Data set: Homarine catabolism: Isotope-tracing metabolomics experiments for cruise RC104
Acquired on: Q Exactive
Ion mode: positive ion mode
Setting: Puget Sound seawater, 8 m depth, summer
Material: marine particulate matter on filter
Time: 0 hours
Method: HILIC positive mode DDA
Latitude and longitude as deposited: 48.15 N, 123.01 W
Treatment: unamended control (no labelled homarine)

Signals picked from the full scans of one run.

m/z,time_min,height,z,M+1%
145.0970,21.89,1.0e4,-,-
647.8832,21.89,8.0e3,-,-
219.9707,21.89,8.0e3,-,-
502.9143,21.89,7.7e3,-,-
244.0235,21.89,6.4e3,-,-
243.2065,21.89,6.2e3,-,-
142.0478,21.91,1.0e4,-,-
214.9712,21.91,9.1e3,-,-
101.0794,21.91,7.2e3,-,-
253.9522,21.91,6.4e3,-,-
327.9434,21.93,8.8e3,-,-
118.1228,21.93,8.4e3,-,-
512.8947,21.93,8.2e3,-,-
115.5573,21.93,7.1e3,-,-
117.1024,21.96,9.0e3,-,-
439.9936,21.96,6.9e3,-,-
152.1280,21.96,6.6e3,-,-
252.1438,21.98,7.1e3,-,-
199.0082,21.98,7.0e3,-,-
188.9233,21.98,5.8e3,-,-
142.0479,22.00,1.2e4,-,-
202.9214,22.00,9.4e3,-,-
309.9535,22.00,8.5e3,-,-
178.1225,22.00,7.7e3,-,-
112.0871,22.00,6.9e3,-,-
199.1885,22.00,6.8e3,-,-
96.0560,22.00,6.3e3,-,-
498.9145,22.02,8.9e3,-,-
145.0187,22.02,7.5e3,-,-
543.9408,22.02,6.6e3,-,-
200.0049,22.05,7.3e3,-,-
234.1334,22.07,5.9e3,-,-
225.9839,22.10,1.0e4,-,-
243.0163,22.10,8.4e3,-,-
202.9178,22.10,7.2e3,-,-
156.0767,22.10,6.2e3,-,-
288.9999,22.10,6.1e3,-,-
216.0962,22.12,3.3e4,-,-
183.0336,22.12,7.0e3,-,-
98.9845,22.12,6.8e3,-,-
362.9271,22.12,5.8e3,-,-
308.9568,22.14,1.0e4,-,-
89.0795,22.14,8.9e3,-,-
232.1134,22.14,8.1e3,-,-
88.0220,22.14,5.9e3,-,-
156.9826,22.17,1.8e4,-,-
77.0392,22.17,1.3e4,-,-
180.0728,22.17,8.9e3,-,-
169.1221,22.17,8.2e3,-,-
196.9743,22.17,7.0e3,-,-
311.9549,22.17,6.6e3,-,-
358.2008,22.17,6.6e3,-,-
167.1541,22.17,6.1e3,-,-
234.1150,22.19,6.3e3,-,-
438.9974,22.19,6.2e3,-,-
415.9811,22.22,8.0e3,-,-
144.9273,22.22,8.0e3,-,-
244.1905,22.22,7.4e3,-,-
502.9144,22.22,7.2e3,-,-
123.3939,22.22,7.1e3,-,-
179.0636,22.22,6.9e3,-,-
253.9610,22.22,5.9e3,-,-
165.0638,22.24,2.6e4,-,-
142.0479,22.24,1.5e4,-,-
436.3415,22.24,9.4e3,-,-
453.9738,22.24,8.7e3,-,-
102.0665,22.24,7.9e3,-,-
123.1168,22.24,6.1e3,-,-
199.1692,22.26,1.1e4,-,-
252.1438,22.26,8.2e3,-,-
115.0589,22.26,7.4e3,-,-
374.9617,22.26,6.6e3,-,-
344.9550,22.26,6.4e3,-,-
226.1587,22.26,5.9e3,-,-
260.9970,22.29,8.4e3,-,-
295.9777,22.29,8.2e3,-,-
202.9969,22.31,6.7e3,-,-
241.9821,22.31,5.9e3,-,-
200.0048,22.33,8.9e3,-,-
243.2065,22.33,6.1e3,-,-
87.0558,22.36,7.7e3,-,-
165.0638,22.38,3.0e4,-,-
78.9562,22.38,6.1e3,-,-
329.9639,22.41,8.1e3,-,-
123.3943,22.41,8.1e3,-,-
122.6880,22.41,8.0e3,-,-
213.2811,22.41,7.7e3,-,-
125.0821,22.43,7.6e3,-,-
284.9267,22.43,6.0e3,-,-
177.0545,22.45,1.9e4,-,-
142.0476,22.45,1.1e4,-,-
319.1143,22.45,8.1e3,-,-
244.1905,22.45,6.2e3,-,-
249.9805,22.45,6.0e3,-,-
192.9540,22.45,5.9e3,-,-
184.0371,22.48,5.9e3,-,-
239.9757,22.53,7.1e3,-,-
344.9549,22.53,6.9e3,-,-
137.0559,22.53,6.3e3,-,-
324.2164,22.53,6.1e3,-,-
115.0597,22.55,8.4e3,-,-
259.0080,22.55,6.7e3,-,-
107.0858,22.55,6.4e3,-,-
339.3447,22.58,1.0e4,-,-
136.9461,22.58,6.6e3,-,-
142.0479,22.60,1.4e4,-,-
317.0777,22.60,7.6e3,-,-
132.1019,22.60,7.1e3,-,-
252.9306,22.60,7.0e3,-,-
218.9550,22.62,7.7e3,-,-
232.1134,22.62,6.0e3,-,-
169.1222,22.62,6.0e3,-,-
156.9825,22.65,1.6e4,-,-
203.9555,22.65,1.3e4,-,-
198.9618,22.65,1.1e4,-,-
112.0759,22.65,8.2e3,-,-
195.0877,22.65,7.3e3,-,-
226.1799,22.65,7.3e3,-,-
202.9177,22.67,7.2e3,-,-
77.0392,22.70,1.2e4,-,-
68.0501,22.70,7.9e3,-,-
83.0393,22.70,7.5e3,-,-
196.9749,22.70,7.0e3,-,-
215.9724,22.72,3.1e4,-,-
215.1453,22.72,7.9e3,-,-
512.8946,22.72,7.6e3,-,-
165.0303,22.72,6.5e3,-,-
144.0428,22.75,1.1e4,-,-
289.9839,22.75,7.1e3,-,-
214.9357,22.75,6.2e3,-,-
157.9793,22.77,2.7e4,-,-
128.0706,22.77,6.4e3,-,-
252.1439,22.77,6.4e3,-,-
245.0197,22.79,1.1e4,-,-
152.1280,22.82,7.1e3,-,-
165.0638,22.84,3.1e4,-,-
498.9144,22.84,7.6e3,-,-
415.9811,22.84,7.4e3,-,-
161.1072,22.84,6.5e3,-,-
295.9775,22.84,6.4e3,-,-
241.0098,22.87,9.3e3,-,-
137.0559,22.89,7.4e3,-,-
90.0554,22.89,7.1e3,-,-
111.5410,22.91,6.4e3,-,-
257.9862,22.94,1.3e4,-,-
101.0794,22.94,7.4e3,-,-
451.8929,22.94,6.7e3,-,-
128.0707,22.94,6.3e3,-,-
270.0109,22.96,1.7e4,-,-
202.9969,22.96,7.4e3,-,-
156.9825,22.99,2.5e4,-,-
397.9706,22.99,1.3e4,-,-
178.0140,22.99,1.3e4,-,-
279.0009,22.99,1.1e4,-,-
438.9975,22.99,9.5e3,-,-
196.9747,22.99,8.8e3,-,-
325.9601,22.99,7.5e3,-,-
543.9405,22.99,6.7e3,-,-
87.0558,23.01,7.2e3,-,-
118.1227,23.01,6.3e3,-,-
165.0639,23.04,3.1e4,-,-
201.0299,23.04,2.0e4,-,-
542.9397,23.04,1.1e4,-,-
186.0358,23.04,1.0e4,-,-
183.0806,23.04,9.6e3,-,-
525.8928,23.04,9.1e3,-,-
254.9985,23.04,9.0e3,-,-
137.0500,23.04,8.7e3,-,-
167.0613,23.04,8.2e3,-,-
539.8725,23.04,7.8e3,-,-
105.0743,23.04,7.5e3,-,-
354.9773,23.04,7.1e3,-,-
228.1049,23.04,6.2e3,-,-
165.0302,23.04,6.0e3,-,-
232.9835,23.06,2.6e4,-,-
142.0480,23.06,1.9e4,-,-
517.8907,23.06,1.3e4,-,-
219.9707,23.06,1.1e4,-,-
232.1138,23.06,9.5e3,-,-
226.0529,23.06,8.0e3,-,-
242.9956,23.06,6.3e3,-,-
248.9837,23.06,5.9e3,-,-
274.9977,23.08,1.1e4,-,-
649.8815,23.08,7.3e3,-,-
414.9801,23.11,2.2e4,-,-
647.8830,23.11,1.0e4,-,-
88.1125,23.11,9.4e3,-,-
502.9144,23.11,9.2e3,-,-
180.9974,23.11,8.8e3,-,-
241.9821,23.11,6.7e3,-,-
201.0388,23.13,3.2e4,-,-
226.0212,23.13,2.6e4,-,-
159.0303,23.13,2.4e4,-,-
181.0476,23.13,2.0e4,-,-
320.1089,23.13,1.2e4,-,-
309.9534,23.13,1.2e4,-,-
104.0494,23.13,9.4e3,-,-
180.0728,23.13,9.3e3,-,-
196.9747,23.13,8.9e3,-,-
308.9568,23.13,8.7e3,-,-
249.9804,23.13,7.9e3,-,-
117.1024,23.13,6.9e3,-,-
184.0317,23.13,6.9e3,-,-
353.9808,23.13,6.7e3,-,-
499.9508,23.13,5.9e3,-,-
247.9829,23.15,4.2e4,-,-
200.0420,23.15,3.6e4,-,-
396.9697,23.15,3.1e4,-,-
83.0379,23.15,2.1e4,-,-
142.0037,23.15,1.5e4,-,-
398.9670,23.15,1.3e4,-,-
648.8845,23.15,1.1e4,-,-
368.9573,23.15,1.1e4,-,-
106.0378,23.15,1.0e4,-,-
95.0400,23.15,6.9e3,-,-
201.0011,23.15,6.6e3,-,-
240.9980,23.18,4.0e4,-,-
240.0218,23.18,3.6e4,1,21
227.0179,23.18,3.1e4,-,-
98.9950,23.18,3.0e4,-,-
140.0667,23.18,2.6e4,-,-
142.0478,23.18,2.1e4,-,-
271.0077,23.18,1.9e4,-,-
523.8952,23.18,1.7e4,-,-
224.0365,23.18,1.4e4,-,-
289.9838,23.18,1.2e4,-,-
208.9668,23.18,9.0e3,-,-
392.2870,23.18,8.9e3,-,-
361.9189,23.18,7.8e3,-,-
234.1333,23.18,6.8e3,-,-
117.0511,23.18,6.2e3,-,-
203.9932,23.20,3.2e4,-,-
233.9803,23.20,2.9e4,-,-
198.0092,23.20,2.9e4,-,-
501.9132,23.20,2.2e4,-,-
184.0749,23.20,1.7e4,-,-
185.0258,23.20,1.3e4,-,-
663.8606,23.20,9.9e3,-,-
123.0152,23.20,8.0e3,-,-
439.9935,23.20,7.8e3,-,-
179.0102,23.20,6.3e3,-,-
315.0035,23.23,7.9e3,-,-
101.9845,23.25,3.3e4,-,-
259.0203,23.25,1.7e4,-,-
345.9414,23.25,1.5e4,-,-
216.0051,23.25,1.5e4,-,-
329.9638,23.25,1.2e4,-,-
145.9342,23.25,1.1e4,-,-
498.9499,23.25,9.3e3,-,-
495.8826,23.25,9.3e3,-,-
200.0446,23.25,7.9e3,-,-
158.1650,23.25,7.8e3,-,-
130.9328,23.27,3.5e4,-,-
140.0148,23.27,1.6e4,-,-
141.0049,23.27,1.4e4,-,-
503.9107,23.27,1.4e4,-,-
191.9569,23.27,1.1e4,-,-
192.9539,23.27,9.7e3,-,-
163.0292,23.27,9.2e3,-,-
134.9633,23.27,9.0e3,-,-
497.9178,23.27,8.4e3,-,-
96.0560,23.27,7.5e3,-,-
470.9375,23.27,7.5e3,-,-
308.9899,23.27,7.0e3,-,-
252.1438,23.27,5.9e3,-,-
284.9877,23.30,3.7e4,-,-
99.9877,23.30,1.1e4,-,-
167.0126,23.30,1.1e4,-,-
285.9739,23.30,8.0e3,-,-
165.0638,23.32,3.6e4,-,-
157.9793,23.32,3.4e4,-,-
151.0351,23.32,3.3e4,-,-
186.0358,23.32,1.7e4,-,-
311.9659,23.32,1.6e4,-,-
122.6880,23.32,1.3e4,-,-
123.3941,23.32,1.2e4,-,-
240.9854,23.32,1.2e4,-,-
118.1227,23.32,1.0e4,-,-
253.9521,23.32,9.0e3,-,-
214.1470,23.32,7.9e3,-,-
125.1073,23.32,7.1e3,-,-
218.0026,23.32,6.8e3,-,-
252.9305,23.32,6.8e3,-,-
223.0499,23.32,5.9e3,-,-
160.0123,23.34,3.2e4,-,-
184.0291,23.34,1.8e4,-,-
222.0571,23.34,1.4e4,-,-
165.0508,23.34,1.2e4,-,-
301.9515,23.34,1.1e4,-,-
123.0656,23.34,8.7e3,-,-
236.0738,23.37,2.7e4,-,-
268.9769,23.37,1.3e4,-,-
203.0064,23.37,1.2e4,-,-
131.0815,23.37,1.1e4,-,-
183.0348,23.37,1.1e4,-,-
416.9774,23.37,1.0e4,-,-
96.0239,23.37,9.6e3,-,-
127.0172,23.37,8.8e3,-,-
166.0733,23.37,8.4e3,-,-
257.9619,23.37,8.2e3,-,-
415.9809,23.37,6.5e3,-,-
539.8724,23.37,6.3e3,-,-
181.1626,23.37,6.1e3,-,-
104.9081,23.39,1.3e4,-,-
558.9172,23.39,1.1e4,-,-
260.9971,23.39,1.0e4,-,-
130.1590,23.39,9.6e3,-,-
152.1280,23.39,8.9e3,-,-
175.9899,23.39,8.6e3,-,-
233.1210,23.39,8.3e3,-,-
196.9606,23.39,7.9e3,-,-
254.9986,23.39,7.5e3,-,-
216.9687,23.39,7.1e3,-,-
468.9046,23.39,6.9e3,-,-
184.0371,23.39,6.0e3,-,-
190.9562,23.42,3.1e4,-,-
167.0493,23.44,3.6e4,-,-
176.0253,23.44,2.8e4,-,-
307.9559,23.44,2.0e4,-,-
496.9170,23.44,2.0e4,-,-
183.0781,23.44,1.5e4,-,-
134.9988,23.44,1.4e4,-,-
115.5573,23.44,1.0e4,-,-
331.0104,23.44,9.8e3,-,-
180.9974,23.44,9.8e3,-,-
344.9549,23.44,9.5e3,-,-
178.1589,23.44,9.1e3,-,-
188.9232,23.44,8.2e3,-,-
330.9748,23.44,7.9e3,-,-
161.0406,23.46,1.4e4,-,-
126.0349,23.46,9.9e3,-,-
197.9718,23.46,9.4e3,-,-
89.0602,23.46,9.3e3,-,-
150.9763,23.46,8.8e3,-,-
177.0261,23.46,7.9e3,-,-
202.9968,23.46,6.7e3,-,-
159.0076,23.48,3.2e4,-,-
214.9019,23.48,1.4e4,-,-
288.9998,23.48,1.4e4,-,-
181.9942,23.48,1.3e4,-,-
308.9567,23.48,1.1e4,-,-
167.0431,23.48,9.5e3,-,-
125.0821,23.48,6.7e3,-,-
109.1014,23.48,6.4e3,-,-
159.9746,23.48,5.9e3,-,-
103.5512,23.48,5.8e3,-,-
99.0407,23.51,3.0e4,-,-
159.0155,23.51,2.7e4,-,-
334.0891,23.51,1.6e4,-,-
206.9338,23.51,1.2e4,-,-
200.0048,23.51,9.6e3,-,-
495.8828,23.51,8.2e3,-,-
200.0341,23.51,8.0e3,-,-
98.9895,23.51,7.2e3,-,-
121.0189,23.51,6.8e3,-,-
156.9826,23.53,3.2e4,-,-
171.9592,23.53,3.1e4,-,-
239.9639,23.53,2.6e4,-,-
144.0308,23.53,2.1e4,-,-
212.9382,23.53,2.1e4,-,-
114.9555,23.53,2.1e4,-,-
161.0500,23.53,1.7e4,-,-
99.9709,23.53,1.6e4,-,-
174.9931,23.53,1.1e4,-,-
186.1851,23.53,1.0e4,-,-
201.0205,23.53,8.5e3,-,-
153.0327,23.53,8.4e3,-,-
123.0656,23.53,7.8e3,-,-
199.0081,23.53,6.4e3,-,-
132.9658,23.55,4.1e4,-,-
77.0392,23.55,2.3e4,-,-
319.1143,23.55,1.0e4,-,-
137.0500,23.55,9.1e3,-,-
112.0952,23.55,9.0e3,-,-
226.0529,23.55,6.8e3,-,-
184.0566,23.58,3.5e4,-,-
145.0276,23.58,1.9e4,-,-
145.0187,23.58,1.2e4,-,-
434.9290,23.58,1.2e4,-,-
178.0228,23.58,1.0e4,-,-
167.0126,23.58,8.4e3,-,-
83.0379,23.60,2.5e4,-,-
261.1430,23.60,2.4e4,-,-
172.9582,23.60,1.5e4,-,-
170.9252,23.60,1.1e4,-,-
125.0196,23.62,3.9e4,-,-
239.9846,23.62,3.7e4,-,-
223.9865,23.62,3.4e4,-,-
179.9966,23.62,3.0e4,-,-
143.0549,23.62,2.6e4,-,-
165.0639,23.62,2.3e4,-,-
198.0008,23.62,1.4e4,-,-
214.9711,23.62,1.3e4,-,-
305.9561,23.62,9.1e3,-,-
136.9461,23.62,7.6e3,-,-
267.9761,23.65,3.3e4,-,-
236.9530,23.65,3.0e4,-,-
199.9959,23.65,2.1e4,-,-
102.0133,23.65,1.8e4,-,-
345.9154,23.65,1.7e4,-,-
